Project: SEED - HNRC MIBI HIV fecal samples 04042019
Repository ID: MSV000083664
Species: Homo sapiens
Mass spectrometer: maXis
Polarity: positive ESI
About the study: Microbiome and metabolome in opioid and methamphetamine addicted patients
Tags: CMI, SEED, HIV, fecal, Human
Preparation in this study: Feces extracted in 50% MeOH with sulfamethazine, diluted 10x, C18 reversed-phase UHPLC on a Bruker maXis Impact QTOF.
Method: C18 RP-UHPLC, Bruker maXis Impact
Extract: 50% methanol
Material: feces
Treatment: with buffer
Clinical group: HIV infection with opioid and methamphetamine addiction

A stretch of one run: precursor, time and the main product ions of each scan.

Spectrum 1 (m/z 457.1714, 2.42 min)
TALL (> 33 %): m/z 457.1715 349.1851
MEDIUM (8–33 %): m/z 369.1161 350.1913 325.0941 307.0826 217.1070 129.1014
SHORT (≤ 8 %): m/z 414.1440 413.1479 351.1092 305.1611 261.1323 157.0988 110.0715 84.0825

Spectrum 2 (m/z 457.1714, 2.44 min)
TALL (> 33 %): m/z 457.1704 349.1833
MEDIUM (8–33 %): m/z 413.1461 369.1162 350.1899 307.0811 305.1594 261.1328 129.1023 86.0975
SHORT (≤ 8 %): m/z 395.1312 351.1054 325.0961 287.1531 243.1250 239.1531 230.0768 227.1007 217.1048 184.1383 136.0765 129.0679 110.0716

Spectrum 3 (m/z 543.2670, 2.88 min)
TALL (> 33 %): m/z 279.1342 110.0718
MEDIUM (8–33 %): m/z 510.1944 439.1576 336.2036 280.1382 195.0884 70.0657
SHORT (≤ 8 %): m/z 522.2696 511.1967 482.2013 440.1633 393.2248 337.2085 324.1317 322.1532 318.1932 306.1217 302.1012 281.1412 265.1291 237.1354 196.0902 182.0817 167.0920 166.0620 138.0659 72.0815

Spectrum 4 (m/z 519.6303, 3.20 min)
TALL (> 33 %): m/z 177.1124 133.0861 89.0601
MEDIUM (8–33 %): m/z 503.3065 221.1384
SHORT (≤ 8 %): m/z 504.3082 459.2823 309.1909 265.1657 178.1158 175.0965 134.0900 131.0700 87.0438

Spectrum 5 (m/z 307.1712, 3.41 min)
TALL (> 33 %): m/z 164.0704 138.0916 136.0759
MEDIUM (8–33 %): m/z 165.0742
SHORT (≤ 8 %): m/z 182.0824 166.0823 152.0703 139.0971 137.0803 129.1029 126.0927 124.0758 122.0598 108.0819 102.0932 84.0805

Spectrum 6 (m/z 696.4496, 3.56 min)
TALL (> 33 %): m/z 177.1154 133.0886 89.0617
MEDIUM (8–33 %): m/z 696.4485 679.4224 221.1414 87.0459
SHORT (≤ 8 %): m/z 680.4225 353.2232 309.1984 265.1687 219.1290 178.1182 175.0997 134.0918 131.0727 117.0934 90.0648

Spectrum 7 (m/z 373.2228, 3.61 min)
TALL (> 33 %): m/z 133.0891 89.0624
MEDIUM (8–33 %): m/z 177.1170 102.0707 87.0461 73.0305
SHORT (≤ 8 %): m/z 331.1776 217.1092 144.0820 134.0928 131.0748 124.0833 120.0847 90.0656 80.0566 73.0674

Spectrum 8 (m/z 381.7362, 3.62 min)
TALL (> 33 %): m/z 177.1165 133.0893 89.0621
MEDIUM (8–33 %): m/z 277.1027 260.1320 233.0754 221.1447 189.0482 144.0802
SHORT (≤ 8 %): m/z 359.1890 331.1832 321.1288 287.1520 251.0875 240.1151 218.1051 207.0607 196.0880 178.1207 166.0934 131.0745 124.0832 102.0704 90.0663 87.0475 84.0836 80.0574 73.0309

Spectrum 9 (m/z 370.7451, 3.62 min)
TALL (> 33 %): m/z 133.0892 89.0623
MEDIUM (8–33 %): m/z 177.1167 124.0839 102.0705 87.0464 73.0311
SHORT (≤ 8 %): m/z 347.1802 305.1688 287.1558 279.1218 221.1445 217.1041 188.1793 175.1010 166.0911 146.0576 134.0947 111.0756 90.0636 80.0561 73.0669

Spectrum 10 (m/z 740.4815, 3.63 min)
TALL (> 33 %): m/z 177.1166 133.0893 89.0619
MEDIUM (8–33 %): m/z 740.4792 724.4590 723.4536 221.1443 134.0929
SHORT (≤ 8 %): m/z 725.4594 397.2518 353.2263 309.1978 265.1718 219.1282 178.1197 175.1012 131.0737 129.1059 120.0837 90.0655 87.0463

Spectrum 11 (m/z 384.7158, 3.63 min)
TALL (> 33 %): m/z 384.7140 133.0896 89.0624
MEDIUM (8–33 %): m/z 382.2050 260.1349 177.1163
SHORT (≤ 8 %): m/z 382.7114 375.2117 331.1814 261.1400 259.1348 243.1051 233.0791 178.1202 173.0821 144.0790 134.0911 129.1047 120.0869 111.0464 86.0974

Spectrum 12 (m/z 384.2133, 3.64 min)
TALL (> 33 %): m/z 384.2136 89.0615
MEDIUM (8–33 %): m/z 177.1156 133.0898 120.0845
SHORT (≤ 8 %): m/z 382.2067 381.7033 261.1342 260.1363 259.1225 243.1265 233.0760 221.1442 207.0619 189.0438 178.1200 166.0967 159.0957 141.0685 129.1042 112.0902 110.0757 90.0640 87.0454

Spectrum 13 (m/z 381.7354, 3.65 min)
TALL (> 33 %): m/z 177.1160 136.0791 133.0892 120.0838 89.0626
MEDIUM (8–33 %): m/z 277.1041 233.0754 218.1046 183.0849 166.0915 165.0589 159.0970 145.0211 129.1056 110.0724 90.0666 86.0967 84.0837

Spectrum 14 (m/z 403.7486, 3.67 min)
TALL (> 33 %): m/z 177.1160 133.0891 89.0620
MEDIUM (8–33 %): m/z 233.0766 221.1433 144.0804 134.0920 102.0700 87.0460 80.0567
SHORT (≤ 8 %): m/z 381.2048 375.2067 331.1786 287.1537 277.1024 262.1328 261.1375 240.1174 218.1033 196.0890 189.0469 178.1182 174.0767 166.0938 131.0734 124.0841 90.0659 73.0305

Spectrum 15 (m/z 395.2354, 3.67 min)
TALL (> 33 %): m/z 133.0888 89.0623
MEDIUM (8–33 %): m/z 177.1161 144.0808 124.0844 102.0704 87.0462 80.0571 73.0309
SHORT (≤ 8 %): m/z 391.2072 375.2075 305.1660 303.1518 287.1541 221.1427 217.1093 199.0997 178.1191 175.1019 155.1028 146.0971 136.0797 134.0935 131.0718 117.0941 90.0656 73.0666

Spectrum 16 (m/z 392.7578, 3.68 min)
TALL (> 33 %): m/z 133.0890 89.0620
MEDIUM (8–33 %): m/z 177.1160 124.0838 102.0703 87.0462 80.0567 73.0299
SHORT (≤ 8 %): m/z 391.1976 221.1442 178.1223 155.1030 146.0961 144.0809 134.0925 131.0739 120.0821 115.0782 90.0639 86.0993

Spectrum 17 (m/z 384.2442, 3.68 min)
TALL (> 33 %): m/z 133.0892 89.0622
MEDIUM (8–33 %): m/z 177.1161 124.0830 102.0698 87.0465 86.0980 80.0562 73.0307
SHORT (≤ 8 %): m/z 341.1037 322.1503 261.1411 239.1575 188.0718 171.0784 159.0976 155.1013 152.0828 146.0976 143.1238 134.0911 131.0730 120.0853 111.0749 111.0476 90.0648 70.0672 58.0419

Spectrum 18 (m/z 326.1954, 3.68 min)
TALL (> 33 %): m/z 214.1231 187.0942 169.0831 156.0512 138.0403 131.0885 127.0530 117.0725 98.0084 91.0565
MEDIUM (8–33 %): m/z 271.1489 197.0966 157.1046 143.0878 140.0560 129.0730 100.0781
SHORT (≤ 8 %): m/z 252.1810 215.1255 170.0872 139.0422 132.0915 128.0585 120.0826 118.0767 115.0564 99.0212 92.0610

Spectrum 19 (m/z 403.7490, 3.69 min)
TALL (> 33 %): m/z 177.1171 133.0890 89.0617
MEDIUM (8–33 %): m/z 221.1454 189.0483 144.0799 134.0920 124.0834 102.0695 87.0451 73.0302
SHORT (≤ 8 %): m/z 381.2046 287.1494 277.1040 251.0884 240.1185 233.0766 218.1082 199.0967 180.0535 178.1201 174.0773 166.0910 129.1074 120.0843 90.0663 80.0580

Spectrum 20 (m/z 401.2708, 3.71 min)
TALL (> 33 %): m/z 133.0888 89.0616
MEDIUM (8–33 %): m/z 399.2460 277.1037 240.1118 233.0747 177.1146 131.0765 120.0829 90.0668
SHORT (≤ 8 %): m/z 359.1922 340.1516 273.1311 199.0988 188.1075 178.1187 144.0846 124.0830 73.0691

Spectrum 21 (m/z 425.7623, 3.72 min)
TALL (> 33 %): m/z 177.1161 133.0889 89.0620
MEDIUM (8–33 %): m/z 233.0749 221.1437 166.0929 144.0803 120.0833 102.0703
SHORT (≤ 8 %): m/z 403.2189 391.2009 331.1803 324.1376 287.1532 277.1025 262.1309 240.1167 189.0474 178.1197 155.1021 134.0928 131.0735 124.0839 110.0742 90.0658 87.0468 80.0560 73.0308

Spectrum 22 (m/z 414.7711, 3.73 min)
TALL (> 33 %): m/z 133.0890 89.0620
MEDIUM (8–33 %): m/z 177.1161 124.0839 102.0699 87.0462 80.0563 73.0304
SHORT (≤ 8 %): m/z 375.2063 347.1755 305.1609 287.1538 221.1443 199.0999 175.0993 155.1024 146.0973 144.0803 136.0786 134.0923 131.0746 111.0753 90.0652

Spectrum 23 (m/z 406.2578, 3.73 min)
TALL (> 33 %): m/z 133.0889 89.0620
MEDIUM (8–33 %): m/z 177.1153 134.0929 124.0834 102.0699 90.0661 87.0460 80.0570 73.0302
SHORT (≤ 8 %): m/z 374.1256 346.1304 313.1535 155.1022 146.0958 136.0800 120.0831 117.0943 111.0768 84.0841 58.0453

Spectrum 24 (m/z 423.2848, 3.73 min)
TALL (> 33 %): m/z 177.1161 133.0889 89.0618
MEDIUM (8–33 %): m/z 221.1433 144.0802 124.0837 120.0842 102.0701 87.0458
SHORT (≤ 8 %): m/z 419.2351 403.2194 331.1799 324.1363 306.1263 277.1033 240.1168 233.0760 218.1030 189.0486 178.1191 166.0928 155.1026 134.0917 131.0732 110.0735 90.0657 80.0571 73.0308

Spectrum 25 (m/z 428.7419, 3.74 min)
TALL (> 33 %): m/z 428.7413
MEDIUM (8–33 %): m/z 177.1163 133.0892 89.0617
SHORT (≤ 8 %): m/z 426.2334 425.7363 419.2339 403.7184 391.2014 375.2063 347.1795 331.1819 305.1625 287.1565 243.1193 221.1448 178.1185 166.0936 144.0803 134.0932 131.0739 90.0665 87.0464

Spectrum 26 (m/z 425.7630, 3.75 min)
TALL (> 33 %): m/z 177.1169 133.0891 89.0620
MEDIUM (8–33 %): m/z 233.0762 221.1425 166.0933 144.0799 124.0836 120.0837 102.0700 73.0304
SHORT (≤ 8 %): m/z 391.2055 331.1797 324.1382 277.1025 233.1707 218.1046 189.0488 178.1195 156.0788 155.1027 134.0922 131.0733 111.0763 110.0747 87.0461 86.0975 80.0574

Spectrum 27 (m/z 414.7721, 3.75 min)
TALL (> 33 %): m/z 133.0889 89.0619
MEDIUM (8–33 %): m/z 177.1164 124.0831 102.0696 87.0456 80.0562
SHORT (≤ 8 %): m/z 412.2448 377.1208 339.1483 331.1846 289.1417 282.1535 243.1245 238.1689 221.1425 178.1186 155.1036 146.0996 144.0767 134.0917 131.0744 129.1064 107.0869 90.0668 86.0981 73.0311

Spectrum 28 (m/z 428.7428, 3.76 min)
TALL (> 33 %): m/z 428.7419 177.1164 133.0892 120.0834 89.0618
MEDIUM (8–33 %): m/z 425.7369 233.1694 166.0923 86.0990 73.0302
SHORT (≤ 8 %): m/z 313.1585 233.0995 221.1430 178.1190 175.1008 146.0964 144.0801 138.0949 136.0775 134.0928 131.0735 129.1074 124.0847 121.0865 111.0787 110.0712 102.0684 80.0564

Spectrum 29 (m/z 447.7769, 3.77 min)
TALL (> 33 %): m/z 177.1168 133.0892 89.0622
MEDIUM (8–33 %): m/z 221.1440 166.0942 144.0804 134.0929 124.0840 102.0705
SHORT (≤ 8 %): m/z 435.2300 425.2322 391.2035 331.1826 277.1022 233.0752 199.0999 188.1086 178.1204 155.1032 146.0967 131.0738 122.0672 90.0661 87.0466 80.0570 73.0311

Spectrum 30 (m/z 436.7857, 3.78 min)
TALL (> 33 %): m/z 177.1168 133.0892 89.0622
MEDIUM (8–33 %): m/z 221.1443 144.0807 124.0836 102.0703 87.0464 80.0573 73.0306
SHORT (≤ 8 %): m/z 435.2264 391.2014 375.2093 347.1763 199.1000 178.1212 166.0935 155.1041 146.0990 134.0934 131.0733 117.0936 90.0659

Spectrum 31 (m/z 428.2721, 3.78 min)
TALL (> 33 %): m/z 133.0893 89.0621
MEDIUM (8–33 %): m/z 177.1163 124.0837 102.0698 87.0466 80.0570 73.0308
SHORT (≤ 8 %): m/z 178.1210 155.1017 146.0968 134.0930 131.0742 120.0833 115.0778 111.0765 107.0717 90.0661

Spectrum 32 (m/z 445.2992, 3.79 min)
TALL (> 33 %): m/z 177.1168 133.0894 89.0621
MEDIUM (8–33 %): m/z 221.1436 166.0929 144.0806 124.0842 102.0705
SHORT (≤ 8 %): m/z 435.2321 425.7307 425.2328 391.2035 347.1759 331.1822 287.1516 277.1039 265.1711 240.1178 233.0759 178.1194 175.1005 155.1022 146.0967 134.0917 131.0738 87.0465 80.0567 73.0299

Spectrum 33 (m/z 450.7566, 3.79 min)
TALL (> 33 %): m/z 450.7560
MEDIUM (8–33 %): m/z 177.1160 144.0802 133.0894 89.0619
SHORT (≤ 8 %): m/z 448.2497 447.7474 435.2274 419.2334 375.2064 347.1793 331.1821 305.1637 287.1519 261.1380 221.1434 207.0971 199.0993 178.1192 166.0948 134.0928 131.0736 122.0669 120.0841

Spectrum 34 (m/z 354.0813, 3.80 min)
TALL (> 33 %): m/z 185.0572 170.0316 138.0586 110.0630 108.0473
MEDIUM (8–33 %): m/z 354.0805 321.1000 306.0771 139.0636 136.0518 126.0582
SHORT (≤ 8 %): m/z 320.0929 303.0902 231.0458 186.0606 172.0284 171.0341 155.0079 140.0202 127.0609 124.0428 121.0553 111.0664 109.0512 80.0516

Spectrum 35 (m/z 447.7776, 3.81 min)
TALL (> 33 %): m/z 177.1169 133.0896 89.0628
MEDIUM (8–33 %): m/z 221.1435 166.0933 144.0815 134.0935 124.0839 102.0701 80.0572
SHORT (≤ 8 %): m/z 435.2349 425.2325 391.2040 347.1760 331.1814 305.1679 287.1554 199.1008 188.1062 178.1210 174.0756 155.1055 120.0828 90.0650 87.0467 73.0306

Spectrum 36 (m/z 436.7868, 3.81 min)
TALL (> 33 %): m/z 177.1165 133.0897 89.0624
MEDIUM (8–33 %): m/z 144.0809 134.0946 124.0839 102.0703 90.0663 73.0300
SHORT (≤ 8 %): m/z 435.2378 349.0386 288.1544 265.1702 237.1315 221.1474 199.0961 188.0800 186.0966 181.0998 166.0877 155.1046 146.0987 131.0711 129.1040 120.0844 87.0464 84.0831 80.0568

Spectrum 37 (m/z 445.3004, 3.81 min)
TALL (> 33 %): m/z 177.1174 133.0892 89.0623
MEDIUM (8–33 %): m/z 166.0906 144.0806 102.0718 87.0470
SHORT (≤ 8 %): m/z 425.2378 419.2435 391.2054 287.1541 277.1067 265.1778 233.0726 221.1458 189.0498 178.1205 159.1009 145.0202 134.0907 131.0727 129.1045 124.0832 120.0825 86.0992 84.0830 80.0570 73.0317

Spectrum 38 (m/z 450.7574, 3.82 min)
TALL (> 33 %): m/z 450.7582 177.1171 133.0899 89.0621
MEDIUM (8–33 %): m/z 134.0943 124.0846 102.0703 80.0564 73.0303
SHORT (≤ 8 %): m/z 448.2492 447.7502 223.0961 221.1433 207.0945 180.0874 175.1004 166.0950 159.1007 155.1049 146.0991 144.0797 136.0791 131.0724 120.0840 117.0951 110.0717 90.0661 87.0458

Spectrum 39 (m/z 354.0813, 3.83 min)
TALL (> 33 %): m/z 185.0569 170.0315 138.0586 126.0583 110.0630 108.0473
MEDIUM (8–33 %): m/z 354.0809 321.0999 306.0767 139.0637 136.0516
SHORT (≤ 8 %): m/z 320.0909 231.0471 186.0601 172.0283 171.0348 155.0078 140.0199 135.0586 127.0613 124.0431 121.0556 111.0663 109.0522 80.0520

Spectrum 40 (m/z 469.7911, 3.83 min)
TALL (> 33 %): m/z 177.1169 133.0893 89.0622
MEDIUM (8–33 %): m/z 344.1808 221.1441 166.0945 144.0809 124.0837 102.0700
SHORT (≤ 8 %): m/z 447.2487 435.2295 375.2120 347.1766 345.1825 287.1536 265.1699 233.0759 188.1078 178.1196 155.1033 134.0929 131.0730 90.0656 87.0468 80.0571 73.0309

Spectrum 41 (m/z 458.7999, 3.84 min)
TALL (> 33 %): m/z 177.1165 133.0895 89.0623
MEDIUM (8–33 %): m/z 144.0807 124.0837 102.0705 87.0467 80.0569
SHORT (≤ 8 %): m/z 435.2331 414.3083 375.2072 287.1567 243.1264 221.1438 199.1009 178.1215 175.1018 166.0920 159.1019 155.1031 146.0969 134.0936 131.0740 120.0841 111.0758 90.0661 73.0307

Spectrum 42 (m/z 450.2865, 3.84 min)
TALL (> 33 %): m/z 133.0901 102.0701 89.0622
MEDIUM (8–33 %): m/z 177.1164 124.0837 87.0465 80.0572 73.0309
SHORT (≤ 8 %): m/z 221.1454 178.1176 175.1000 159.1046 155.1023 146.0978 134.0914 131.0760 120.0835 90.0649 89.0373

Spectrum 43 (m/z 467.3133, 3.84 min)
TALL (> 33 %): m/z 177.1168 133.0895 89.0625
MEDIUM (8–33 %): m/z 344.1816 221.1444 166.0941 144.0811 124.0843 102.0703
SHORT (≤ 8 %): m/z 447.2456 435.2327 345.1860 343.1749 285.1680 277.1019 265.1713 233.0776 188.1082 178.1214 175.1011 155.1027 146.0972 134.0926 131.0736 90.0667 87.0462 80.0569 73.0310

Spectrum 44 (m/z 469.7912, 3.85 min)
TALL (> 33 %): m/z 344.1823 177.1167 133.0895 89.0623
MEDIUM (8–33 %): m/z 345.1843 343.1750 285.1676 221.1444 144.0804
SHORT (≤ 8 %): m/z 468.2610 375.2116 346.1851 286.1704 271.1527 233.0768 188.1083 178.1204 166.0947 155.1035 146.0974 134.0934 131.0736 124.0841 102.0704 90.0658 87.0462 80.0571 73.0314

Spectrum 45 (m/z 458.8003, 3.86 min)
TALL (> 33 %): m/z 177.1165 133.0897 89.0623
MEDIUM (8–33 %): m/z 415.3146 414.3108 166.0928 157.1376 144.0798 134.0923 124.0840 110.0744 102.0697 87.0465 80.0577 73.0308
SHORT (≤ 8 %): m/z 391.1997 223.1617 221.1464 195.1298 155.1030 146.0961 142.9420 136.0784 131.0731 130.0690 129.1062 90.0656 86.0993

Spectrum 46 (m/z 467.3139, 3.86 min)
TALL (> 33 %): m/z 344.1823
MEDIUM (8–33 %): m/z 345.1852 343.1732 285.1682 177.1162 133.0894 89.0620
SHORT (≤ 8 %): m/z 286.1702 271.1506 221.1438 178.1201 155.1032 144.0810 124.0840 120.0831 102.0696 80.0571

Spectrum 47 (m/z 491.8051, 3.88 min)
TALL (> 33 %): m/z 177.1168 133.0898 89.0625
MEDIUM (8–33 %): m/z 221.1449 166.0947 144.0808 124.0838 102.0704
SHORT (≤ 8 %): m/z 479.2589 435.2307 391.2032 331.1827 265.1721 233.0775 188.1090 178.1207 175.1019 155.1034 146.0979 134.0933 131.0740 90.0657 87.0466 80.0573 73.0308

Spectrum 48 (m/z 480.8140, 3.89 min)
TALL (> 33 %): m/z 177.1167 133.0894 89.0623
MEDIUM (8–33 %): m/z 221.1447 144.0804 124.0841 102.0706 87.0471
SHORT (≤ 8 %): m/z 463.2634 435.2312 375.2091 287.1538 265.1710 178.1202 175.1010 166.0952 155.1036 146.0978 134.0935 131.0737 117.0931 111.0756 90.0659 80.0572 73.0308

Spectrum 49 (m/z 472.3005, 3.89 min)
TALL (> 33 %): m/z 133.0896 89.0625
MEDIUM (8–33 %): m/z 345.1886 177.1185 124.0836 102.0704 87.0461 80.0571 73.0311
SHORT (≤ 8 %): m/z 470.2748 346.1946 344.1789 178.1205 175.1004 159.1044 155.1037 146.0974 134.0924 131.0742 129.1065 120.0848 117.0930 115.0809 113.0611 111.0765 90.0668 74.0332 71.0502

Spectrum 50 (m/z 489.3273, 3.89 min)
TALL (> 33 %): m/z 177.1172 133.0897 89.0624
MEDIUM (8–33 %): m/z 221.1442 166.0948 144.0808 124.0835 102.0703
SHORT (≤ 8 %): m/z 479.2597 469.2585 435.2306 349.1928 347.1769 287.1534 265.1728 233.0789 188.1066 175.0992 155.1031 146.0978 134.0930 131.0743 122.0674 117.0935 90.0669 87.0464 80.0563 73.0315

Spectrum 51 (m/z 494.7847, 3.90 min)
TALL (> 33 %): m/z 494.7846
MEDIUM (8–33 %): m/z 177.1176 133.0895 89.0624
SHORT (≤ 8 %): m/z 492.2763 491.7750 221.1459 199.0993 188.1076 178.1205 166.0955 144.0810 134.0926 131.0742 87.0464
